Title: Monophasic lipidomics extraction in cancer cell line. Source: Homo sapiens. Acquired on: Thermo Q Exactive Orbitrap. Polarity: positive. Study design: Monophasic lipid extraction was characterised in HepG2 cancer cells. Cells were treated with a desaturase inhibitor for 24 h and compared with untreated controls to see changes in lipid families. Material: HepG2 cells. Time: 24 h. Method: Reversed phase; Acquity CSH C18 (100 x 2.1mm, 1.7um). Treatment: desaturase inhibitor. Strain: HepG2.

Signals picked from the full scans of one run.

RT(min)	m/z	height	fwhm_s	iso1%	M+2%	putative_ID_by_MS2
7.39	878.6189	1.2e7	5	54	16
7.39	900.6009	5.9e6	5	46	14
7.41	810.5268	8.8e6	11	50	-	PS 38:5, C44H76NO10P [M+H]+
7.42	703.5753	7.2e7	6	44	11
7.42	691.5751	1.3e7	5	42	11	C38H79N2O6P [M+H]+
7.43	718.5382	1.5e8	6	44	11
7.43	738.5065	5.8e7	4	46	15	PE 36:5, C41H72NO8P [M+H]+
7.43	856.5840	1.3e7	5	57	-	PC 42:9, C50H82NO8P [M+H]+
7.49	904.5902	1.4e7	10	59	16	PI 38:4, C47H83O13P [M+NH4]+
7.49	986.6070	6.0e6	4	63	23
7.50	730.5380	1.6e8	5	46	13	C40H77NO8P+
7.50	706.5379	3.5e7	4	46	-
7.50	786.5287	1.9e7	5	45	13
7.50	792.5737	1.1e7	8	49	-	C42H83NO10P+
7.50	858.5988	6.9e6	8	64	-	C50H84NO8P [M+H]+
7.52	744.5531	1.8e8	5	46	12
7.52	764.5214	1.5e8	5	50	13	PE 38:6, C43H74NO8P [M+H]+
7.52	794.5683	2.6e7	5	52	16	C45H81NO8P+
7.52	714.5057	1.7e7	5	44	10	C39H73NO8P+
7.52	369.3512	1.2e7	9	29	5	C27H45+
7.52	768.5540	6.8e6	4	54	-
7.56	703.5750	2.5e9	7	45	11
7.57	806.5685	8.4e8	6	53	15
7.57	725.5550	1.1e7	6	47	12
7.60	756.5528	3.9e8	6	46	12
7.60	601.5186	3.2e7	5	43	10
7.62	928.5899	1.1e8	5	54	18	PI 40:6, C49H83O13P [M+NH4]+
7.62	878.5742	9.3e7	6	52	15	PI 36:3, C45H81O13P [M+NH4]+
7.62	651.5340	1.9e7	4	45	13
7.62	861.5477	1.9e7	6	52	16	C45H81O13P [M+H]+
7.62	911.5634	1.6e7	5	49	15
7.64	862.6240	3.0e7	5	52	18	C46H87NO13 [M+H]+
7.65	706.5379	3.2e9	5	42	11	C38H77NO8P+
7.65	718.5358	3.6e7	5	44	9
7.65	770.5679	2.8e7	15	47	12
7.65	728.5187	2.1e7	6	42	-
7.67	832.5840	1.8e8	7	54	16	C48H82NO8P [M+H]+
7.67	627.5343	1.7e7	6	43	11	C41H72O5 [M+H-H2O]+
7.67	887.5633	1.5e7	6	52	-	C47H83O13P [M+H]+
7.69	782.5683	1.7e8	6	49	-
7.69	904.5901	8.5e7	6	53	16	PI 38:4, C47H83O13P [M+NH4]+
7.69	776.5799	1.1e7	6	42	11
7.71	752.5201	6.2e6	6	46	-	C42H75NO8P+
7.72	729.5908	8.9e7	5	49	13
7.72	854.5738	4.3e7	6	50	14	PI 34:1, C43H81O13P [M+NH4]+
7.72	716.5680	1.8e7	4	48	-	HexCer 34:1;O3, C40H77NO9 [M+H]+
7.72	577.5190	1.7e7	6	41	9	C37H69O4+
7.74	858.5231	9.0e6	6	84	24
7.74	858.5972	8.3e6	5	54	19
7.76	836.5426	5.6e8	5	55	16
7.76	786.5271	2.6e7	6	47	13	PS 36:3, C42H76NO10P [M+H]+
7.78	732.5540	4.8e9	7	45	12
7.78	733.0762	6.8e6	8	46	14
7.79	754.5336	1.8e7	8	43	-
7.84	782.5680	8.9e8	5	49	14
7.84	764.5212	3.7e8	5	49	14	PE 38:6, C43H74NO8P [M+H]+
7.86	904.5902	3.2e8	4	53	17
7.86	627.5346	6.1e7	4	43	10
7.86	887.5635	5.5e7	4	52	17
7.86	714.5077	5.1e7	5	41	11	PE 34:3, C39H72NO8P [M+H]+
7.88	820.5828	8.0e6	6	63	21
7.90	808.5838	2.9e8	7	53	15
7.90	717.5919	2.9e7	5	46	12	C40H81N2O6P [M+H]+
7.90	930.6051	1.9e7	4	49	17	PI 40:5, C49H85O13P [M+NH4]+
7.92	664.4907	8.8e6	7	43	-	C35H71NO8P+
7.93	790.5369	2.6e8	7	50	14	C45H77NO8P+
7.95	705.5912	2.9e8	5	43	11	C39H82N2O6P+
7.95	740.5214	7.3e7	5	47	13	PE 36:4, C41H74NO8P [M+H]+
7.97	720.5548	2.7e8	6	44	11	C39H79NO8P+
7.97	762.5263	4.5e7	8	50	-	PS 34:1, C40H76NO10P [M+H]+
7.97	834.5996	3.3e7	8	54	16
7.99	700.5726	4.3e7	5	51	13	HexCer 34:1;O2, C40H77NO8 [M+H]+
7.99	766.5595	3.6e7	4	43	11	PG 34:1, C40H77O10P [M+NH4]+
7.99	577.5190	1.7e7	6	45	10	C37H69O4+
7.99	749.5313	6.6e6	4	-	-
8.02	758.5691	2.9e9	9	47	13
8.02	812.5425	1.9e8	5	52	14
8.02	780.5498	1.5e7	7	50	-
8.02	854.5745	9.3e6	5	50	20	PI 34:1, C43H81O13P [M+NH4]+
8.06	690.5069	1.5e8	5	41	11
8.06	838.5580	6.3e7	5	52	15
8.07	770.5683	1.4e8	5	49	13
8.07	820.5842	1.6e7	5	42	-
8.07	615.5346	9.4e6	5	40	11
8.07	875.5622	7.8e6	5	50	15
8.09	740.5230	5.9e8	5	46	12	PE 36:4, C41H74NO8P [M+H]+
8.09	717.5910	8.8e7	5	43	10
8.09	892.5899	3.7e7	5	52	17	PI 37:3, C46H83O13P [M+NH4]+
8.11	784.5085	6.3e6	9	58	-
8.13	750.5280	6.1e6	7	49	11	PS 33:0, C39H76NO10P [M+H]+
8.15	720.5544	3.9e8	5	44	11	C39H79NO8P+
8.15	880.5901	4.2e7	6	51	18	PI 36:2, C45H83O13P [M+NH4]+
8.15	603.5347	1.3e7	6	47	12
8.15	863.5637	9.1e6	7	58	19
8.15	778.5365	7.1e6	6	50	-	C44H77NO8P+
8.16	796.5833	5.7e7	7	50	14	C45H83NO8P+
8.18	766.5376	5.4e8	6	48	13	PE 38:5, C43H76NO8P [M+H]+
8.18	834.5997	6.4e7	6	57	16
8.20	808.5836	1.2e8	9	51	-
8.20	788.5436	3.2e7	10	49	-	PS 36:2, C42H78NO10P [M+H]+
8.22	792.5514	2.0e7	6	46	-	C45H79NO8P+
8.22	716.5564	5.8e6	4	43	-
8.23	930.6061	1.8e7	4	53	-	PI 40:5, C49H85O13P [M+NH4]+
8.23	860.6148	1.4e7	10	60	18
8.23	889.5794	1.1e7	11	61	18	C47H85O13P [M+H]+
8.23	908.6115	9.0e6	11	-	-
8.25	784.5842	1.2e9	6	50	14
8.25	906.6059	5.6e7	10	-	-	PI 38:3, C47H85O13P [M+NH4]+
8.25	806.5661	8.9e6	10	58	-
8.27	746.5700	1.3e9	6	47	12	C41H81NO8P+
8.27	716.5232	1.7e8	7	44	11	C39H75NO8P+
8.27	800.5421	8.5e6	6	45	12	PS 37:3, C43H78NO10P [M+H]+
8.29	719.6073	7.2e6	5	43	-	SM 35:0;O2, C40H83N2O6P [M+H]+
8.31	907.6094	3.1e7	10	-	-
8.31	629.5501	1.6e7	10	44	-
8.32	796.5834	2.6e7	6	50	-
8.32	1194.8173	1.5e7	5	83	33
8.32	778.5375	1.5e7	5	51	-	C44H77NO8P+
8.34	810.5995	3.1e8	10	52	14
8.34	728.5231	3.1e7	5	45	11
8.34	778.5946	2.1e7	5	46	14
8.34	702.5879	8.7e6	5	46	11	HexCer 34:0;O2, C40H79NO8 [M+H]+
8.36	772.5848	4.8e8	9	48	13	C43H82NO8P [M+H]+
8.36	742.5389	1.8e8	7	46	12	PE 36:3, C41H76NO8P [M+H]+
8.36	864.5738	6.8e6	5	54	16	PS 42:6, C48H82NO10P [M+H]+
8.36	764.5199	6.5e6	7	48	-
8.38	822.5990	1.1e7	6	54	15	C47H85NO8P+
8.38	718.5747	6.1e6	9	42	10	C40H80NO7P [M+H]+
8.39	906.6508	8.4e6	5	53	17
8.41	814.5583	5.2e7	8	51	15
8.41	754.5383	4.2e7	5	46	13
8.41	838.5582	2.4e7	6	54	16
8.43	766.5380	1.2e8	6	49	-	PE 38:5, C43H76NO8P [M+H]+
8.48	719.6069	1.6e7	5	45	11
8.48	736.5762	1.6e7	6	17	-
8.50	911.5610	1.6e7	7	57	17	C47H85NaO13P+
8.52	798.5994	4.5e7	10	51	14	C45H85NO8P+
8.52	932.6220	1.1e7	6	59	23	PI 40:4, C49H87O13P [M+NH4]+
8.54	784.5851	1.9e9	5	50	14
8.54	906.6060	4.8e8	5	53	17	PI 38:3, C47H85O13P [M+NH4]+
8.54	834.5998	3.3e8	5	56	18
8.54	629.5503	1.3e8	5	43	10
8.54	889.5799	9.6e7	5	52	15
8.54	704.5229	2.2e7	6	43	-
8.55	806.5667	8.6e6	6	57	18
8.56	860.6152	1.7e7	5	52	-
8.56	792.5522	1.4e7	7	52	-	PE 40:6, C45H78NO8P [M+H]+
8.58	754.5376	2.5e7	6	44	-
8.60	731.6070	5.4e8	5	47	11	C41H84N2O6P+
8.60	810.5998	2.9e8	7	53	16
8.60	768.5535	5.8e7	7	50	13
8.60	730.5397	2.2e7	7	48	-	C40H77NO8P+
8.60	894.6061	9.2e6	4	52	13	PI 37:2, C46H85O13P [M+NH4]+
8.62	837.6170	2.1e7	10	28	5
8.62	756.5495	1.8e7	5	42	-
8.62	780.5510	6.1e6	6	56	-	C44H79NO8P+
8.63	734.5701	2.7e9	5	45	12
8.63	890.6540	7.4e6	5	51	21	C48H91NO13 [M+H]+
8.65	882.6064	3.2e7	7	48	16	C45H85O13P [M+NH4]+
8.67	605.5510	1.3e7	6	42	11	C39H73O4+
8.67	865.5792	8.2e6	10	48	21	C45H85O13P [M+H]+
8.69	782.5644	2.2e7	9	45	-
8.69	862.6328	8.6e6	6	51	18	C50H88NO8P [M+H]+
8.71	814.5579	5.1e7	6	49	16
8.71	760.0476	7.3e6	7	45	-
8.71	761.1442	7.1e6	7	144	-
8.73	760.5855	7.5e9	8	47	13
8.73	920.6225	8.8e6	5	50	-	PI 39:3, C48H87O13P [M+NH4]+
8.75	757.6240	1.5e7	5	52	17
8.79	792.5522	3.0e8	6	50	14	PE 40:6, C45H78NO8P [M+H]+
8.79	810.5989	1.7e8	6	52	-
8.79	746.5745	6.3e6	6	46	-
8.81	786.6003	3.0e9	8	49	14	C44H85NO8P+
8.81	742.5393	2.8e8	6	45	12	PE 36:3, C41H76NO8P [M+H]+
8.83	818.5696	8.1e6	5	51	-	C47H81NO8P+
8.84	538.5195	5.1e7	5	38	8	Cer 34:1;O2, C34H67NO3 [M+H]+
8.84	836.6151	4.9e7	6	56	16
8.84	908.6213	4.1e7	8	49	14	PI 38:2, C47H87O13P [M+NH4]+
8.84	520.5087	3.1e7	5	37	6	Cer 34:1;O2, C34H67NO3 [M+H-H2O]+
8.84	891.5939	8.1e6	8	61	23
8.84	786.5027	6.4e6	8	53	-
8.85	808.5811	1.6e7	8	56	-
8.85	631.5657	1.1e7	8	44	13	C41H75O4+
8.87	862.6323	8.2e6	6	50	18	C50H88NO8P [M+H]+
8.89	768.5541	2.9e8	6	49	13
8.89	794.5924	7.9e6	5	57	-	PG 36:1, C42H81O10P [M+NH4]+
8.90	790.5587	3.6e7	8	47	-
8.90	692.5228	2.8e7	6	38	9	C37H75NO8P+
8.92	748.5861	4.2e8	7	46	12	C41H82NO8P [M+H]+
8.92	882.6063	2.7e7	5	51	15	PI 36:1, C45H85O13P [M+NH4]+
8.92	745.6235	1.4e7	5	49	12	C42H85N2O6P [M+H]+
8.92	865.5791	8.3e6	5	57	-
8.93	605.5508	1.7e7	6	45	11	C39H73O4+
8.95	733.6227	1.3e8	6	45	11	C41H85N2O6P [M+H]+
8.99	728.6039	1.4e7	6	51	12	HexCer 36:1;O2, C42H81NO8 [M+H]+
8.99	740.5203	6.9e6	6	44	-	C39H76NO8P [M+Na]+
9.00	718.5389	3.3e8	6	45	11	C39H77NO8P+
9.02	798.5994	6.5e7	6	52	-	C45H85NO8P+
9.02	908.6218	4.7e7	5	56	15	PI 38:2, C47H87O13P [M+NH4]+
9.02	631.5662	1.3e7	5	45	-
9.02	891.5952	1.1e7	5	60	17
9.05	768.5543	8.9e8	6	48	13
9.05	824.6152	9.8e6	8	48	15	C47H86NO8P [M+H]+
9.05	627.5348	6.9e6	6	47	11
9.06	744.5551	2.6e8	8	45	12
9.06	790.5336	8.4e6	6	48	13
9.08	794.5680	6.4e7	5	51	14	C45H81NO8P+
9.08	663.4540	1.2e7	6	46	12
9.08	718.5741	9.8e6	5	43	-
9.08	680.4806	7.8e6	7	45	17
9.08	771.6375	7.2e6	6	57	10
9.10	748.5861	1.4e8	5	45	12	C41H82NO8P [M+H]+
9.10	745.6225	5.2e7	5	49	13
9.10	750.5592	1.5e7	7	52	14
9.10	862.6317	1.2e7	5	54	19
9.10	764.5748	9.1e6	7	61	16
9.15	836.6155	2.3e7	6	54	-
9.15	744.5895	1.4e7	6	44	-
9.17	812.6158	3.4e8	7	52	15
9.17	540.5354	4.3e7	5	36	7
9.17	934.6381	1.0e7	5	54	16	PI 40:3, C49H89O13P [M+NH4]+
9.19	774.6012	4.9e8	7	47	13
9.20	838.6308	2.7e7	11	54	15
9.20	720.5907	6.9e6	6	51	11
9.20	1068.6859	6.9e6	4	61	27
9.22	800.6160	1.3e8	8	51	14	C45H87NO8P+
9.22	766.5365	7.5e6	19	49	-
9.24	762.6011	7.3e7	8	46	12	C42H84NO8P [M+H]+
9.26	746.6067	1.9e7	7	44	10
9.26	732.5551	1.1e7	9	45	-
9.28	756.5548	4.8e7	5	47	14	PE 37:3, C42H78NO8P [M+H]+
9.31	730.6208	6.8e6	5	47	13
9.33	552.5358	8.6e6	4	39	8	Cer 35:1;O2, C35H69NO3 [M+H]+
9.35	658.5415	1.4e7	7	45	11	DG 38:6, C41H68O5 [M+NH4]+
9.35	820.5853	6.2e6	5	51	-	C47H83NO8P+
9.40	794.5701	1.4e7	5	50	-	PE 40:5, C45H80NO8P [M+H]+
9.40	826.6316	6.0e6	13	54	15
9.42	770.5705	4.7e7	6	48	13	C43H81NO8P+
9.44	747.6386	6.0e6	5	50	13
9.46	812.6167	4.3e8	5	51	15
9.46	732.5547	2.1e7	6	45	-
9.46	834.5971	6.7e6	6	53	15
9.46	838.6307	3.2e7	6	54	15
9.51	864.6466	1.1e7	5	56	17
9.53	785.6522	7.1e7	6	52	15
9.53	784.5817	2.1e7	5	43	-
9.53	882.5596	6.3e6	6	49	15
9.53	523.4721	6.2e6	6	35	9	C33H64O5 [M+H-H2O]+
9.55	762.6014	1.2e9	5	47	13	C42H84NO8P [M+H]+
9.57	759.6386	2.2e8	6	49	13	C43H88N2O6P+
9.57	558.5094	1.3e7	5	37	7	DG 30:0, C33H64O5 [M+NH4]+
9.57	918.6860	8.6e6	6	59	19	C50H95NO13 [M+H]+
9.62	908.5738	9.1e6	7	50	12
9.62	788.5569	7.9e6	8	63	-
9.63	810.5965	3.3e7	9	52	-	C44H86NNaO8P+
9.64	788.6166	2.6e9	8	49	13	C44H87NO8P+
9.64	814.6307	2.8e8	13	52	15	C46H88NO8P [M+H]+
9.64	811.6671	4.7e7	7	53	15	C47H92N2O6P+
9.64	584.5252	2.0e7	13	39	8	DG 32:1, C35H66O5 [M+NH4]+
9.69	770.5711	4.6e8	5	49	13	PE 38:3, C43H80NO8P [M+H]+
9.69	785.6540	8.1e7	5	51	14
9.69	796.5841	1.1e7	6	51	13	PE 40:4, C45H82NO8P [M+H]+
9.69	838.6305	6.1e6	6	52	-
9.71	792.5509	1.7e7	6	49	13	C43H80NNaO8P+
9.75	840.6472	1.4e7	14	53	16
9.80	566.5514	8.0e7	5	41	9	Cer 36:1;O2, C36H71NO3 [M+H]+
9.80	548.5408	3.6e7	5	39	7	C36H70NO2+
9.80	720.5547	1.7e7	5	43	11	PE 34:0, C39H78NO8P [M+H]+
9.80	653.6561	1.5e7	5	48	10
9.80	588.5331	6.8e6	5	41	9
9.82	776.6172	4.2e7	8	49	-	C43H87NO8P+
9.84	610.5412	2.3e7	6	41	9
9.84	615.4963	5.9e6	9	42	9
9.87	787.6690	2.8e7	6	40	11
9.87	802.6318	2.6e7	8	51	16	C45H89NO8P+
9.89	746.5709	2.0e8	6	47	12
9.89	761.6534	7.8e7	5	48	13
9.89	768.5519	1.7e7	7	43	-
9.89	772.5855	1.4e7	6	48	-
9.89	636.5568	1.2e7	6	44	11	DG 36:3, C39H70O5 [M+NH4]+
9.89	778.6212	7.6e6	11	44	11
9.90	756.6354	2.7e7	5	49	13	HexCer 38:1;O2, C44H85NO8 [M+H]+
9.90	822.6004	6.6e6	4	47	17	C47H85NO8P+
9.92	592.5670	1.2e7	5	44	-
9.92	796.5857	7.9e6	5	52	-	C45H83NO8P+
9.95	799.6694	8.0e7	5	53	15	C46H92N2O6P+
10.01	773.6547	5.3e7	5	51	14	C44H90N2O6P+
10.11	568.5677	5.3e7	5	41	8
10.17	988.7316	1.3e7	5	60	21
10.17	1010.7130	9.3e6	5	61	22
10.19	279.1593	1.6e7	128	-	-	C16H23O4+
10.20	962.7161	5.9e6	5	57	19
10.28	801.6859	6.3e6	5	58	-
10.39	813.6843	5.3e8	5	53	15	C47H94N2O6P+
10.39	835.6648	1.6e7	5	51	14	C47H93N2NaO6P+
10.40	790.6327	6.0e7	5	52	14	C44H89NO8P+
10.40	946.7183	2.6e7	5	59	19	C52H99NO13 [M+H]+
10.40	968.6996	7.7e6	5	58	20	C52H99NNaO13+
10.41	816.6469	7.2e7	8	52	14	C46H90NO8P [M+H]+
10.41	809.6500	1.2e7	5	49	14
10.43	787.6694	4.0e8	5	51	14
10.43	551.5035	3.3e7	5	37	8	C35H67O4+
10.44	586.5408	8.8e7	4	40	9	DG 32:0, C35H68O5 [M+NH4]+
10.44	591.4960	2.9e7	5	39	8
10.44	842.6622	1.6e7	7	55	17	C48H92NO8P [M+H]+
10.44	1160.0026	1.2e7	4	75	32
10.45	1186.0188	1.1e7	4	75	34
10.47	313.2737	1.9e7	6	20	3	C19H37O3+
10.47	612.5567	1.8e8	5	42	10	DG 34:1, C37H70O5 [M+NH4]+
10.47	577.5194	4.5e7	5	41	9
10.47	826.6763	1.7e7	5	53	17	C48H92NO9+
10.49	617.5114	4.8e7	6	43	9	C37H70NaO5+
10.49	339.2894	1.0e7	6	22	2	C21H39O3+
10.49	848.6576	9.8e6	4	55	18	C48H91NNaO9+
10.49	662.5719	9.0e6	5	46	11	DG 38:4, C41H72O5 [M+NH4]+
10.49	633.4853	5.8e6	6	40	11
10.52	638.5723	5.9e7	6	46	11	DG 36:2, C39H72O5 [M+NH4]+
10.52	603.5357	1.1e7	7	44	10	C39H71O4+
10.54	643.5273	2.0e7	6	43	10
10.64	827.7010	1.4e7	5	57	16
10.64	620.5984	9.5e6	5	46	-
10.68	594.5829	4.6e7	5	42	9
10.68	576.5721	1.8e7	5	41	10
10.68	681.6873	1.4e7	5	49	12
10.69	815.7002	5.1e7	5	54	15
10.69	810.6825	1.1e7	5	53	15	HexCer 42:2;O2, C48H91NO8 [M+H]+
10.69	801.6851	1.0e7	6	52	14
10.72	784.6676	4.6e7	4	52	15	HexCer 40:1;O2, C46H89NO8 [M+H]+
10.72	789.6852	3.8e7	5	52	14	C45H93N2O6P [M+H]+
10.73	806.6483	1.6e7	5	51	15
10.73	766.6558	6.8e6	5	50	15	C46H89NO8 [M+H-H2O]+
10.74	646.6140	1.3e7	5	47	12	C42H79NO3 [M+H]+
10.77	620.5988	1.7e7	5	47	11
10.77	827.7009	1.0e7	6	60	18
10.83	801.6858	6.8e7	5	54	15
10.94	622.6146	5.8e6	5	46	10
10.95	596.5992	2.4e7	4	44	10	Cer 38:0;O2, C38H77NO3 [M+H]+
10.98	990.7474	6.0e6	5	61	21
10.99	786.6834	8.7e6	5	50	14	HexCer 40:0;O2, C46H91NO8 [M+H]+
11.04	634.6147	1.1e7	5	46	11	Cer 41:2;O2, C41H79NO3 [M+H]+
11.08	608.5991	1.1e7	5	43	10	Cer 39:1;O2, C39H77NO3 [M+H]+
11.11	798.6835	8.9e6	5	55	16	HexCer 41:1;O2, C47H91NO8 [M+H]+
11.12	803.7017	6.0e6	5	52	14
11.17	974.7516	5.9e6	5	61	21	C54H103NO13 [M+H]+
11.22	815.7009	1.6e8	5	53	15
11.22	837.6813	6.9e6	5	55	15
11.23	579.5351	3.0e7	5	41	9
11.24	614.5726	8.7e7	4	42	9	DG 34:0, C37H72O5 [M+NH4]+
11.24	619.5274	3.6e7	5	41	9
11.24	313.2738	6.5e6	5	19	2	C19H37O3+
11.24	341.3051	6.3e6	5	23	3
11.26	640.5879	3.4e7	5	46	11	DG 36:1, C39H74O5 [M+NH4]+
11.26	605.5514	8.2e6	6	46	10	C39H73O4+
11.26	645.5430	1.3e7	7	42	10
11.26	666.6035	6.8e6	5	50	12	DG 38:2, C41H76O5 [M+NH4]+
11.28	828.6928	8.6e6	4	53	16
11.29	850.6745	6.7e6	4	55	17
11.40	648.6297	6.8e7	5	47	11
11.40	630.6190	2.0e7	5	46	12	C42H80NO2+
11.40	735.7343	1.6e7	5	53	14
11.40	749.7497	8.2e6	5	53	14
11.40	670.6109	7.4e6	5	46	11
11.45	622.6142	7.7e7	4	45	11	Cer 40:1;O2, C40H79NO3 [M+H]+
11.45	604.6037	2.9e7	4	45	10	C40H78NO2+
11.45	709.7186	2.0e7	4	50	13
11.45	644.5954	8.9e6	4	44	11
11.45	723.7341	8.2e6	4	52	13	C46H95N2O3+
11.47	834.6794	8.0e6	5	56	15
11.48	812.6983	1.6e7	5	54	17	HexCer 42:1;O2, C48H93NO8 [M+H]+
11.49	817.7164	1.3e7	5	53	14
11.55	648.6305	1.3e7	4	48	-	C42H81NO3 [M+H]+
11.67	650.6455	2.7e7	5	48	12
11.71	624.6302	4.3e7	3	45	10	Cer 40:0;O2, C40H81NO3 [M+H]+
11.82	636.6304	1.5e7	5	46	11	Cer 41:1;O2, C41H81NO3 [M+H]+
12.06	638.6462	5.9e6	4	46	11
12.16	650.6455	3.8e7	4	47	12	Cer 42:1;O2, C42H83NO3 [M+H]+
12.16	632.6349	1.1e7	4	47	12	C42H82NO2+
12.17	737.7501	8.0e6	4	52	15
12.19	367.3363	7.4e6	5	30	4
12.39	652.6618	1.4e7	4	48	12	Cer 42:0;O2, C42H85NO3 [M+H]+
12.75	882.7345	2.0e7	4	66	22
12.85	367.3366	2.4e7	5	30	4
13.26	880.7188	1.4e7	4	67	22
13.32	740.6771	1.0e7	4	50	13
13.33	766.6925	4.9e7	7	53	15	TG 44:1, C47H88O6 [M+NH4]+
13.33	836.7695	6.7e6	7	58	18
13.35	792.7077	5.0e7	10	57	18
13.36	862.7853	5.9e6	11	59	-
13.42	818.7231	3.3e7	11	61	20
13.55	868.7390	1.9e7	4	63	-	TG 52:6, C55H94O6 [M+NH4]+
13.56	894.7542	2.4e7	5	66	25	TG 54:7, C57H96O6 [M+NH4]+
13.57	920.7697	1.0e7	8	69	-
13.57	700.6274	9.8e6	4	46	11
13.57	780.7079	8.8e6	6	53	15	TG 45:1, C48H90O6 [M+NH4]+
13.59	806.7238	8.4e6	12	56	19	TG 47:2, C50H92O6 [M+NH4]+
13.72	832.7393	6.7e6	11	60	-	TG 49:3, C52H94O6 [M+NH4]+
13.73	844.7392	1.5e7	7	59	-	TG 50:4, C53H94O6 [M+NH4]+
13.74	870.7544	2.3e7	5	64	-
13.74	896.7690	1.8e7	12	66	-
13.80	768.7080	3.1e7	4	53	14
